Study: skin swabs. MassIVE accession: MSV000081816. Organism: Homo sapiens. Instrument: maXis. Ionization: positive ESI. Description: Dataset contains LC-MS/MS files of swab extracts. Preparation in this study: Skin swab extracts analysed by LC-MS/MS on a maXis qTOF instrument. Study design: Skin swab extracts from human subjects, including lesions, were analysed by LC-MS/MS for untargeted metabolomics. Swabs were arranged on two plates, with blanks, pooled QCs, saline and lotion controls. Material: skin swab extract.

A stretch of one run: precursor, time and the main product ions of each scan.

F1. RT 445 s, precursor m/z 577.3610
87.0428 (54), 115.0717 (33), 125.1326 (28), 131.0684 (42), 152.1186 (30), 161.0805 (33), 161.1003 (44), 167.0431 (35), 175.1347 (100), 185.1882 (39), 205.1385 (32), 228.1152 (39), 230.2110 (36), 233.1909 (30), 235.1557 (34), 254.2541 (30), 272.0580 (28), 273.1244 (53), 352.2195 (28), 363.1659 (35), 400.3202 (33), 419.3088 (32), 421.2246 (36), 510.8529 (30), 511.3412 (41), 572.4098 (42), 574.3999 (61), 575.3530 (36)

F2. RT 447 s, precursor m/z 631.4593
327.2295 (100), 328.2328 (22), 345.2413 (20), 368.2550 (28), 369.2569 (6)

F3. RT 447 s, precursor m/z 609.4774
135.1184 (5), 177.1653 (4), 259.2419 (100), 260.2451 (16), 305.2469 (39), 306.2534 (11)

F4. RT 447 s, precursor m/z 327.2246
185.1045 (23), 207.0925 (5), 219.2084 (15), 221.8732 (9), 265.0760 (30), 265.1308 (21), 304.2723 (27), 325.2757 (100)

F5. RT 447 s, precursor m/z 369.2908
198.8545 (4), 201.1680 (7), 206.1435 (9), 315.1646 (4), 323.2875 (7), 327.2284 (100), 328.2382 (6), 345.2486 (24), 346.2416 (5)

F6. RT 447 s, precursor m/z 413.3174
82.0258 (5), 101.0961 (7), 121.1038 (4), 133.0894 (7), 137.1361 (4), 147.0997 (5), 163.1472 (7), 175.1473 (10), 189.1667 (7), 191.1626 (6), 193.1120 (4), 203.1837 (14), 204.2245 (6), 205.1974 (5), 208.1781 (5), 217.1949 (6), 219.1489 (6), 244.2122 (7), 269.1734 (5), 271.1889 (8), 271.2461 (6), 317.2442 (5), 327.0719 (4), 373.2503 (5), 393.3510 (6), 396.3229 (4), 411.3963 (7), 413.3200 (100)

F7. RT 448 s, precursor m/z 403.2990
109.0986 (6), 118.0939 (7), 171.1381 (100), 172.1426 (16), 173.1455 (10), 312.9679 (6), 320.8761 (4), 363.2411 (5), 384.3239 (8), 385.2208 (7), 387.3196 (5), 401.2606 (12), 401.3001 (5)

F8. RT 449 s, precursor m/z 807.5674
133.0871 (1), 159.1514 (1), 176.1349 (1), 185.1857 (1), 228.1185 (2), 249.1626 (1), 255.1643 (1), 261.2072 (1), 312.0097 (1), 371.2560 (1), 510.3770 (1), 521.3412 (1), 533.2484 (1), 604.6740 (1), 641.4008 (1), 660.4786 (1), 691.5580 (1), 696.3667 (1), 757.4340 (1), 763.8001 (1), 768.4651 (1), 786.6401 (1), 788.5453 (1), 804.6394 (3), 805.5173 (2), 805.5642 (1), 805.6435 (1), 807.5791 (100)

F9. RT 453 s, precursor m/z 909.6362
133.0871 (1), 228.1391 (1), 317.1598 (1), 433.2965 (1), 451.3443 (2), 452.3610 (1), 452.8122 (2), 453.1935 (1), 469.3762 (2), 481.3580 (1), 483.3931 (1), 484.3563 (1), 489.3166 (1), 520.2999 (1), 660.2055 (1), 735.4990 (1), 751.5030 (1), 851.6143 (1), 873.6055 (1), 889.5148 (1), 893.1321 (1), 895.3558 (1), 905.6984 (1), 906.6842 (1), 907.3214 (2), 907.5704 (2), 907.6476 (1), 909.6464 (100)

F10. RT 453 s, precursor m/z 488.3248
89.0630 (9), 103.0769 (8), 107.0885 (7), 146.0896 (8), 147.1047 (7), 153.0626 (8), 163.1335 (6), 185.1898 (6), 191.1299 (8), 208.1384 (9), 215.2089 (8), 220.1664 (8), 224.1699 (8), 230.2139 (6), 265.2543 (13), 286.0719 (7), 288.7093 (9), 377.4200 (8), 405.3504 (6), 406.3441 (7), 406.9847 (7), 413.2686 (8), 441.3642 (7), 445.2428 (17), 474.2796 (7), 485.2544 (6), 486.3513 (8), 488.3295 (100)

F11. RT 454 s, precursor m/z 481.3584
87.0779 (16), 101.0928 (15), 147.1021 (14), 177.1096 (15), 194.0086 (4), 203.9841 (9), 221.1506 (19), 228.1208 (11), 247.1703 (18), 262.9318 (4), 282.2672 (4), 305.7330 (4), 306.1273 (14), 309.1952 (13), 330.3115 (18), 333.1874 (14), 353.1204 (10), 378.3199 (16), 378.9828 (7), 395.2830 (12), 405.9187 (10), 440.9797 (7), 441.3019 (15), 443.2297 (9), 443.2604 (13), 477.4671 (7), 479.3421 (16), 481.3613 (100)

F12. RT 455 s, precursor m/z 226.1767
95.0854 (20), 109.1043 (15), 142.8779 (6), 149.1356 (31), 173.1312 (24), 200.9724 (10), 209.1241 (10), 209.1533 (27), 226.1789 (100)

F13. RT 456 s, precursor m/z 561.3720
117.0873 (3), 129.1272 (3), 133.0936 (4), 147.1021 (3), 189.0075 (2), 191.1320 (3), 227.1981 (3), 228.1248 (4), 229.2214 (4), 243.2446 (4), 249.1709 (3), 263.1945 (2), 272.1984 (3), 273.2408 (4), 279.6997 (4), 287.2516 (3), 301.2182 (5), 313.1259 (3), 316.8658 (3), 355.2438 (3), 375.0817 (3), 477.2520 (2), 504.2345 (2), 524.8462 (3), 558.3624 (5), 558.9186 (2), 559.4161 (27), 561.3776 (100)

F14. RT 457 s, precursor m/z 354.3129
77.0080 (6), 82.9455 (5), 95.0171 (5), 99.0634 (5), 101.0323 (5), 111.1144 (5), 113.0765 (6), 127.1469 (6), 129.0728 (6), 131.0908 (4), 143.0864 (5), 145.1044 (5), 147.0907 (5), 151.1346 (5), 155.1400 (6), 170.0981 (7), 223.1915 (5), 228.1192 (7), 251.2700 (15), 270.9050 (7), 296.2802 (6), 313.2891 (23), 314.2951 (7), 331.3020 (100), 331.8849 (5), 332.2637 (5), 332.3056 (26), 336.3119 (7)

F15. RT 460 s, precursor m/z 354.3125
81.0707 (8), 89.0436 (6), 99.0622 (22), 100.9767 (8), 102.0389 (7), 111.0654 (8), 113.0830 (6), 117.0713 (7), 118.0752 (6), 125.0768 (8), 131.0899 (12), 132.0907 (6), 144.0909 (5), 157.1062 (6), 197.2277 (5), 248.2000 (6), 251.2748 (5), 267.1870 (8), 293.2738 (6), 295.2307 (7), 295.2817 (11), 311.1695 (8), 313.2874 (16), 326.1230 (7), 331.3044 (100), 332.3084 (7), 336.3130 (7), 350.3226 (8)

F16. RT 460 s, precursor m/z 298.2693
97.1042 (11), 110.1042 (13), 117.0890 (9), 125.0951 (9), 140.1108 (13), 155.1844 (12), 195.1732 (9), 221.2239 (21), 223.8407 (11), 239.2356 (63), 239.8848 (7), 256.2625 (6), 257.2463 (100), 257.9492 (5), 258.2495 (14), 267.0163 (8), 275.2540 (16), 280.0788 (12), 281.0274 (11), 293.8718 (8)

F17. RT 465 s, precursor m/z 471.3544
84.0437 (24), 93.9304 (15), 103.0762 (29), 115.0739 (34), 131.0896 (28), 133.0872 (25), 161.1191 (36), 163.1301 (19), 170.1185 (35), 181.1295 (23), 188.1323 (100), 191.1281 (16), 225.1651 (23), 228.1171 (27), 263.1727 (14), 267.1206 (26), 283.2755 (27), 301.2727 (21), 323.2811 (17), 325.2188 (18), 354.7617 (23), 411.9082 (29), 441.8551 (26), 451.9175 (19), 453.3572 (21), 454.3827 (28), 457.2013 (13), 469.3451 (51)

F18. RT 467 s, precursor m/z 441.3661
93.0708 (6), 109.1059 (9), 111.1223 (7), 127.1118 (12), 135.1161 (6), 147.1162 (7), 159.1176 (6), 163.1500 (12), 175.1489 (9), 177.1268 (6), 177.1660 (6), 191.1833 (12), 201.1595 (6), 216.9262 (8), 219.0306 (8), 219.1679 (8), 233.1897 (14), 239.9941 (9), 253.1964 (6), 256.2028 (7), 271.2353 (6), 293.0097 (8), 295.2462 (6), 421.3419 (7), 423.3633 (13), 424.3665 (8), 425.3710 (8), 441.3726 (100)

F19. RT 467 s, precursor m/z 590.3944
101.0583 (6), 104.0814 (5), 105.0849 (8), 117.0891 (7), 128.1066 (6), 130.0930 (6), 148.1034 (10), 157.0988 (8), 177.1125 (7), 228.1451 (6), 249.1715 (9), 268.9069 (7), 303.2511 (8), 312.7547 (6), 346.1915 (5), 367.2317 (7), 381.2761 (5), 395.2536 (6), 431.2635 (11), 431.2948 (5), 528.3886 (7), 529.4256 (7), 537.7397 (7), 553.3835 (9), 562.3684 (5), 587.4135 (30), 588.4177 (24), 590.3994 (100)

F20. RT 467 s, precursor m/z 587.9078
161.1262 (45), 162.1189 (71), 179.1305 (80), 180.9099 (69), 229.2157 (46), 233.1871 (46), 235.0480 (52), 243.1822 (43), 243.2366 (63), 249.1684 (100), 257.2232 (78), 259.1511 (63), 266.1627 (63), 285.2738 (47), 287.2541 (47), 352.2691 (52), 356.7751 (73), 362.1483 (42), 365.1613 (50), 365.8641 (42), 385.2823 (54), 395.7886 (54), 431.2802 (52), 433.7568 (57), 486.3517 (50), 529.3937 (46), 547.3329 (45), 584.4018 (88)

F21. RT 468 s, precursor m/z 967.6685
80.9507 (53), 274.1025 (70), 289.2468 (55), 317.0922 (49), 322.7367 (100), 335.2694 (52), 341.9928 (69), 419.2609 (51), 464.1044 (70), 517.3149 (74), 517.3564 (45), 556.3576 (60), 560.8546 (68), 583.0062 (52), 587.4084 (49), 661.4134 (59), 667.3564 (55), 784.8501 (49), 825.0630 (47), 867.5809 (46), 868.0245 (52), 879.3987 (49), 905.5076 (47), 925.1037 (74), 929.1722 (50), 963.7402 (77), 965.6010 (68), 965.6644 (68)

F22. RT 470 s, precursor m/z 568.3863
87.0910 (3), 125.1354 (3), 129.0550 (3), 185.1917 (9), 206.1603 (4), 206.9179 (4), 209.1241 (3), 228.1295 (3), 229.2158 (4), 231.1417 (4), 235.1579 (5), 236.8655 (5), 262.0138 (4), 265.2650 (4), 331.2824 (3), 519.8059 (3), 539.3608 (3), 558.4554 (4), 565.4377 (6), 565.6444 (10), 566.4233 (5), 566.6185 (8), 566.6506 (4), 568.3860 (100)

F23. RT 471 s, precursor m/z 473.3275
80.9524 (9), 131.1058 (11), 146.0927 (5), 171.1810 (7), 177.1160 (11), 228.1035 (10), 231.0326 (8), 238.8829 (13), 245.1305 (8), 258.8085 (4), 260.9880 (2), 263.1841 (10), 266.1238 (11), 277.2069 (11), 293.0309 (11), 293.9387 (5), 298.9612 (5), 367.2419 (3), 403.1826 (6), 433.3131 (7), 435.9407 (7), 457.3947 (9), 471.3000 (8), 471.3885 (7), 473.3249 (100)

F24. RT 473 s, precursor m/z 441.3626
107.0876 (32), 119.0886 (26), 123.1173 (23), 133.1011 (30), 135.1125 (23), 149.1283 (22), 151.1465 (24), 154.1299 (26), 161.1294 (28), 182.1645 (23), 186.1376 (27), 212.1532 (20), 217.1964 (100), 218.1961 (28), 219.1737 (22), 233.1825 (20), 235.2027 (23), 259.2096 (29), 277.8166 (24), 285.2573 (26), 295.2548 (29), 315.2453 (32), 339.2220 (20), 395.9583 (31), 403.8207 (21), 423.3589 (100), 424.3540 (34), 425.3884 (38)

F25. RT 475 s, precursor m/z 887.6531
115.1120 (17), 116.1178 (10), 117.0928 (21), 159.0260 (6), 173.1531 (100), 231.1955 (29), 231.2472 (7), 232.2026 (11), 233.1795 (6), 249.2021 (5), 277.0317 (8), 289.2408 (15), 290.2421 (12), 307.2524 (8), 329.1866 (8), 347.2823 (9), 371.2178 (6), 479.2771 (6), 483.3452 (5), 645.1591 (6), 682.7124 (8), 848.6623 (6), 848.9365 (6), 883.5576 (7), 883.7725 (7), 884.5572 (7), 884.6332 (6), 885.1470 (8)

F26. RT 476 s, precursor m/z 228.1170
163.9953 (93), 186.9855 (100)

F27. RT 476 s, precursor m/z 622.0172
145.1245 (9), 148.1132 (10), 177.1128 (9), 181.1977 (12), 183.1351 (9), 185.1881 (16), 188.0028 (8), 197.1290 (10), 215.1998 (7), 229.9193 (7), 230.1596 (10), 233.1507 (10), 246.9124 (11), 295.0456 (8), 385.1756 (11), 393.9702 (15), 455.9820 (9), 475.9860 (8), 558.0402 (7), 575.1465 (8), 579.1186 (10), 587.1768 (8), 606.8806 (9), 619.3768 (24), 619.4238 (82), 619.9233 (100), 620.0526 (8), 620.4213 (36)

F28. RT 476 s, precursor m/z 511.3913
85.1022 (13), 117.0973 (18), 119.0525 (16), 127.1456 (17), 135.0831 (39), 149.0936 (13), 175.1301 (23), 189.1228 (13), 193.1239 (37), 228.1210 (11), 249.1610 (14), 254.9888 (13), 261.2241 (100), 291.2116 (13), 293.1995 (16), 313.2673 (10), 319.2652 (43), 320.2631 (19), 320.2868 (13), 321.2686 (10), 327.2281 (14), 365.0087 (9), 387.2380 (12), 395.2690 (12), 453.2114 (13), 463.4013 (11), 465.3805 (11), 471.7064 (13)

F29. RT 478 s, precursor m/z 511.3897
85.1005 (7), 116.0792 (7), 141.0989 (10), 149.1093 (7), 177.1298 (8), 193.8875 (7), 194.1208 (9), 200.0140 (8), 204.1752 (8), 205.1919 (7), 219.1547 (7), 228.1722 (7), 235.1881 (24), 242.9616 (7), 249.1984 (12), 261.2232 (100), 262.2209 (31), 287.2544 (7), 302.2586 (10), 319.2646 (34), 320.2633 (16), 343.2070 (8), 345.2162 (7), 451.2224 (7), 477.3455 (8), 509.3120 (11), 509.8604 (7), 511.3931 (32)

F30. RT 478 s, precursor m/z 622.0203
80.9480 (5), 87.0792 (6), 106.0471 (5), 117.0938 (8), 161.1234 (4), 226.9523 (4), 227.9170 (5), 228.1268 (7), 239.9893 (7), 243.1927 (8), 248.9142 (5), 259.2420 (5), 267.9444 (6), 276.9265 (7), 301.2144 (4), 324.9467 (4), 377.2150 (7), 379.2322 (5), 381.9804 (6), 415.9730 (4), 418.7324 (4), 455.9793 (7), 497.8558 (7), 619.4234 (56), 619.9296 (34), 620.2961 (4), 620.4306 (38), 622.0280 (100)

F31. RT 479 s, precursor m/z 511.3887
87.0377 (14), 103.0767 (22), 131.1105 (22), 135.0826 (24), 151.0755 (23), 163.1080 (13), 193.1227 (15), 203.1696 (24), 227.1983 (16), 228.1278 (34), 235.1790 (24), 250.1673 (12), 251.1669 (16), 253.1620 (17), 261.2241 (100), 262.2248 (27), 263.2293 (18), 268.7839 (17), 287.2479 (16), 301.2516 (13), 319.2625 (53), 349.8515 (13), 372.1026 (16), 472.2357 (12), 509.3008 (24), 509.3449 (24), 509.5829 (12), 511.3903 (29)

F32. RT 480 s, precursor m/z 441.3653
82.9441 (13), 124.1196 (8), 135.1155 (15), 137.1270 (16), 150.1357 (10), 160.1264 (15), 187.1393 (14), 189.1737 (15), 201.1605 (14), 205.1630 (12), 205.1957 (11), 209.1789 (14), 217.1846 (17), 221.1770 (17), 230.9346 (14), 245.2204 (9), 249.2281 (15), 261.8211 (14), 283.0641 (16), 322.8028 (14), 344.3155 (10), 355.3078 (13), 375.2276 (17), 407.2014 (12), 423.3613 (49), 438.7904 (11), 439.8380 (11), 441.3662 (100)

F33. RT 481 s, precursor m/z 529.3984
80.9490 (7), 125.0856 (4), 214.1480 (5), 215.1238 (4), 215.1591 (2), 228.1204 (8), 236.1740 (5), 245.2404 (5), 289.1897 (4), 295.1758 (4), 303.2189 (3), 314.7826 (2), 318.2012 (7), 319.2576 (1), 344.7669 (5), 385.2515 (3), 490.3120 (3), 491.2854 (3), 505.1478 (3), 511.3989 (8), 519.2946 (1), 525.7975 (2), 529.4063 (100)

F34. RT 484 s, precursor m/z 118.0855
86.5058 (14), 118.0871 (100)

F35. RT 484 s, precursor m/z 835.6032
215.0295 (4), 228.1187 (6), 260.0515 (9), 302.0650 (4), 314.9861 (5), 319.7766 (4), 338.9486 (6), 342.0023 (7), 401.2629 (6), 421.0243 (7), 439.9297 (6), 505.3890 (4), 529.3391 (5), 531.9173 (4), 574.4368 (5), 632.5143 (4), 677.4528 (4), 722.4872 (4), 723.5002 (4), 790.5490 (4), 792.9949 (4), 821.5706 (4), 830.1181 (8), 832.5600 (4), 833.4752 (5), 833.5265 (5), 833.6187 (4), 835.6117 (100)

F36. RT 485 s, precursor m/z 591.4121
87.0486 (5), 89.0598 (8), 155.0660 (4), 159.0697 (3), 203.1543 (4), 207.1596 (3), 215.0863 (3), 220.0839 (3), 241.8656 (4), 261.2110 (4), 279.1783 (3), 291.2137 (5), 303.0781 (3), 305.7353 (3), 317.2968 (2), 329.2563 (3), 344.2698 (4), 350.9246 (3), 352.3589 (4), 354.3535 (3), 466.2889 (3), 553.3264 (3), 583.6714 (2), 588.4474 (8), 589.3705 (3), 589.4531 (6), 589.8843 (3), 591.4210 (100)

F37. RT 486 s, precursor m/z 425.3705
89.0762 (48), 107.0866 (51), 109.1007 (79), 111.1172 (44), 121.1065 (45), 135.1183 (46), 137.1176 (52), 147.1195 (50), 167.0535 (63), 177.1621 (59), 193.1939 (43), 203.1758 (90), 205.1925 (100), 206.1962 (45), 213.1024 (42), 217.1931 (66), 219.2132 (81), 228.1261 (53), 229.1976 (68), 232.1810 (92), 283.2389 (45), 285.2608 (42), 313.2885 (63), 327.3210 (45), 343.2919 (42), 369.3123 (50), 391.3327 (53), 407.3801 (43)

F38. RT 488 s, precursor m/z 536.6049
87.0805 (5), 103.0711 (4), 111.1175 (5), 161.1380 (5), 177.1089 (6), 213.0052 (4), 219.1626 (6), 228.1211 (4), 263.1747 (5), 282.2818 (4), 297.9371 (2), 298.3406 (6), 349.9277 (3), 371.2398 (4), 372.0653 (4), 395.2202 (5), 405.2296 (3), 416.2759 (3), 430.7486 (2), 457.3177 (5), 479.3283 (3), 513.3715 (5), 517.8172 (4), 518.4327 (2), 533.9280 (3), 534.3403 (5), 534.3748 (4), 536.6086 (100)

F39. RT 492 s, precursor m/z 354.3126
99.0646 (5), 113.0764 (8), 129.0795 (2), 131.0896 (3), 147.0860 (6), 156.0890 (3), 228.1189 (4), 295.2810 (8), 313.2979 (10), 314.3028 (4), 331.3025 (55), 332.3043 (11), 333.3064 (4), 336.3038 (4), 354.3161 (100)

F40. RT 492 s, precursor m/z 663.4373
117.0940 (14), 131.0714 (12), 176.1516 (16), 185.1160 (20), 223.1291 (13), 228.1210 (25), 233.1773 (14), 241.1798 (15), 268.8240 (19), 296.8723 (13), 338.2374 (16), 341.2254 (17), 352.2402 (19), 386.6836 (14), 398.9122 (13), 404.1717 (15), 458.9909 (14), 590.0795 (17), 606.0735 (15), 640.4264 (12), 641.4256 (12), 643.5757 (23), 643.8542 (19), 646.6117 (14), 660.4758 (16), 660.9744 (21), 661.4643 (21), 663.4390 (100)

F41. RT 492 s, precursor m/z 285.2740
100.1147 (20), 103.0788 (18), 107.9681 (7), 124.1236 (17), 181.0795 (17), 225.2222 (19), 228.1263 (12), 243.2236 (23), 267.2691 (25), 283.2724 (36), 285.2767 (100)

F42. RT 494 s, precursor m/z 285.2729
85.1005 (31), 88.0777 (40), 98.9830 (27), 123.1229 (36), 174.8583 (34), 177.1667 (26), 228.1205 (100), 245.8781 (20), 267.2688 (44), 268.9821 (17)

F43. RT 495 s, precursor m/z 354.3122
97.0993 (2), 102.0431 (3), 113.0744 (4), 115.0680 (3), 117.0758 (3), 241.1939 (3), 261.0420 (3), 295.2737 (5), 295.9357 (2), 310.3492 (3), 313.2970 (18), 314.2925 (6), 331.3017 (59), 332.3027 (19), 333.2966 (3), 349.3143 (6), 354.3169 (100)

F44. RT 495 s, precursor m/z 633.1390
97.1011 (7), 117.0925 (5), 169.0525 (4), 193.9003 (6), 223.0363 (7), 226.0702 (5), 227.0349 (4), 248.1059 (6), 276.1565 (6), 281.0495 (6), 288.0004 (4), 299.1298 (5), 349.1928 (4), 355.0727 (10), 357.0609 (7), 358.0286 (5), 358.0674 (6), 371.0983 (7), 372.1060 (4), 373.0942 (11), 389.2720 (6), 404.9745 (5), 447.1142 (6), 604.4273 (4), 630.4030 (4), 630.4548 (6), 631.4694 (5), 633.1470 (100)

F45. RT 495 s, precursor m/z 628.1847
115.0890 (15), 207.0330 (22), 223.0600 (36), 224.0616 (17), 228.1230 (10), 252.9685 (10), 261.2337 (15), 264.0907 (31), 265.0212 (21), 266.9984 (23), 281.0520 (20), 297.0850 (17), 299.0590 (27), 319.2643 (15), 341.0164 (22), 355.0679 (83), 356.0704 (13), 359.0329 (13), 371.1016 (100), 372.0584 (11), 372.1039 (15), 373.1029 (13), 445.1182 (19), 446.1286 (14), 447.1084 (13), 589.2252 (11), 621.3965 (11), 626.4261 (68)

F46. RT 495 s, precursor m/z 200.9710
84.9378 (25), 97.9434 (14), 141.9412 (25), 143.1381 (5), 159.9687 (24), 178.9891 (17), 182.9558 (27), 200.9695 (100)

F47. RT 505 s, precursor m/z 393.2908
113.1297 (27), 140.8661 (16), 149.0260 (100), 150.0180 (28), 167.0467 (35), 206.9588 (27), 225.8886 (22), 228.1139 (28), 279.1736 (30), 290.7987 (10), 292.9962 (7), 313.1082 (26), 326.6887 (8), 335.1473 (13), 358.0566 (27)

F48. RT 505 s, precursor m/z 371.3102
101.0607 (23), 111.0439 (43), 119.0820 (13), 129.0567 (36), 130.0568 (12), 147.0693 (100), 241.1837 (73), 259.1882 (27), 268.2572 (18), 270.2149 (5), 277.0449 (17), 329.1712 (16), 330.2516 (5), 353.2149 (16), 369.3922 (15), 371.3071 (14)

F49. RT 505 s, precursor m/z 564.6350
81.0343 (6), 89.0604 (4), 103.1334 (6), 115.0724 (4), 195.0943 (6), 207.0956 (7), 228.1227 (16), 240.2325 (6), 282.2785 (55), 283.2860 (11), 285.1850 (6), 286.9968 (5), 299.3047 (10), 300.3089 (6), 309.3263 (6), 310.3107 (32), 311.3169 (13), 320.2419 (4), 327.3393 (13), 328.3361 (6), 329.2931 (4), 391.2575 (5), 447.2506 (4), 458.8364 (5), 561.6835 (10), 562.3657 (4), 562.6340 (7), 564.6393 (100)

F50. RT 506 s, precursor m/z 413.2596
85.1012 (4), 162.9044 (3), 189.0161 (6), 240.8452 (2), 241.0857 (1), 253.8783 (4), 301.1384 (9), 335.2263 (4), 341.8446 (2), 342.1682 (3), 342.8027 (1), 395.3683 (4), 411.0893 (1), 411.3642 (3), 413.2634 (100)

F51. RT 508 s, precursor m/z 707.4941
117.0892 (51), 145.1264 (32), 174.1279 (39), 184.1006 (23), 224.1738 (41), 233.1739 (24), 262.2282 (28), 270.1710 (35), 291.2176 (28), 315.7328 (23), 329.1842 (24), 329.2056 (22), 330.2499 (25), 335.0191 (27), 373.3374 (23), 387.2258 (22), 388.2314 (24), 407.2853 (22), 413.2571 (27), 458.6938 (28), 474.3304 (31), 541.9857 (23), 611.3674 (23), 621.4080 (47), 648.4199 (23), 703.5239 (57), 704.5389 (100), 705.5338 (64)
